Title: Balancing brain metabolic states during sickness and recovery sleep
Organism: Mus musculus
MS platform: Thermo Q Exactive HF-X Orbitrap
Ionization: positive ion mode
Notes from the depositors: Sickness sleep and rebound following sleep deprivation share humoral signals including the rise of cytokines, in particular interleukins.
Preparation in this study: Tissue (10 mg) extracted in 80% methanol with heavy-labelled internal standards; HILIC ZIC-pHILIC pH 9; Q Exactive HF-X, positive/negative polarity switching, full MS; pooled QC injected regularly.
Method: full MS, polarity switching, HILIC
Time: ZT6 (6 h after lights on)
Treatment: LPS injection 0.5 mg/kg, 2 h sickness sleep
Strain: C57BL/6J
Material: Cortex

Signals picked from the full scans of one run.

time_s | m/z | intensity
142 | 181.0256 | 4.5e7
142 | 198.0522 | 2.3e7
142 | 114.0911 | 1.1e7
151 | 88.0755 | 9.1e6
151 | 124.0866 | 7.6e6
155 | 123.0549 | 1.8e8
159 | 124.0866 | 2.6e7
161 | 83.0602 | 9.0e6
161 | 85.0758 | 7.1e6
163 | 112.0867 | 7.6e6
165 | 123.0550 | 2.1e8
165 | 203.1830 | 2.1e7
165 | 246.2057 | 1.6e7
166 | 98.0711 | 9.5e6
167 | 124.0866 | 4.7e7
167 | 83.0602 | 7.2e6
172 | 124.0584 | 1.7e7
172 | 114.0911 | 1.2e7
172 | 83.0601 | 1.2e7
172 | 88.0755 | 1.1e7
173 | 124.0867 | 5.5e7
174 | 112.0866 | 8.6e6
175 | 128.1067 | 2.5e7
175 | 246.2057 | 2.4e7
175 | 98.0710 | 8.9e6
176 | 248.2212 | 2.2e7
176 | 239.1383 | 2.0e7
177 | 124.0866 | 1.1e8
177 | 522.3537 | 8.1e6
178 | 202.1795 | 3.5e9
178 | 123.0549 | 2.3e9
178 | 124.0583 | 1.5e8
178 | 266.1507 | 7.2e7
178 | 102.0911 | 5.9e7
178 | 496.3380 | 4.1e7
178 | 125.0706 | 2.8e7
178 | 247.1658 | 1.5e7
178 | 203.1772 | 1.2e7
178 | 84.0806 | 8.0e6
178 | 80.0492 | 6.8e6
179 | 153.0655 | 1.6e7
182 | 118.0860 | 1.1e7
184 | 104.0703 | 9.0e6
185 | 220.1174 | 4.7e7
188 | 220.1175 | 5.3e7
191 | 114.0911 | 1.0e7
194 | 124.0867 | 1.0e7
202 | 88.0755 | 8.5e6
209 | 114.0911 | 9.5e6
209 | 88.0755 | 8.0e6
210 | 104.0704 | 7.9e6
211 | 128.1068 | 8.3e6
211 | 88.0755 | 7.8e6
218 | 104.0703 | 8.6e6
220 | 268.1032 | 2.6e7
220 | 124.0868 | 8.8e6
222 | 128.1067 | 9.9e6
224 | 88.0755 | 8.4e6
225 | 104.0703 | 8.5e6
227 | 268.1032 | 6.9e7
233 | 124.0867 | 9.4e6
236 | 124.0866 | 1.3e7
236 | 114.0911 | 1.2e7
236 | 88.0755 | 8.9e6
241 | 128.1067 | 1.0e7
242 | 269.1062 | 9.1e7
242 | 269.1011 | 1.3e7
242 | 479.1904 | 9.7e6
243 | 67.0246 | 7.7e6
246 | 268.1031 | 8.1e8
247 | 136.0615 | 1.6e8
247 | 128.1067 | 1.1e7
248 | 67.0251 | 6.4e6
249 | 114.0911 | 9.9e6
250 | 67.0246 | 6.8e6
251 | 88.0755 | 9.2e6
252 | 114.0659 | 2.3e7
255 | 104.0703 | 6.0e6
257 | 128.1067 | 1.1e7
258 | 114.0659 | 4.3e7
263 | 137.0805 | 1.2e7
263 | 114.0910 | 9.7e6
263 | 104.0703 | 8.2e6
266 | 114.0659 | 4.8e7
266 | 101.0595 | 7.3e6
267 | 124.0867 | 1.1e7
268 | 119.0700 | 9.7e6
270 | 137.0805 | 7.4e7
270 | 101.0595 | 1.2e7
270 | 88.0755 | 8.3e6
274 | 137.0805 | 1.2e8
274 | 154.1070 | 2.7e7
276 | 104.0703 | 1.1e7
279 | 101.0595 | 2.0e7
279 | 119.0700 | 2.0e7
279 | 83.0489 | 1.1e7
279 | 114.0911 | 9.4e6
279 | 138.0838 | 6.7e6
282 | 137.0805 | 1.1e8
282 | 281.1394 | 2.1e7
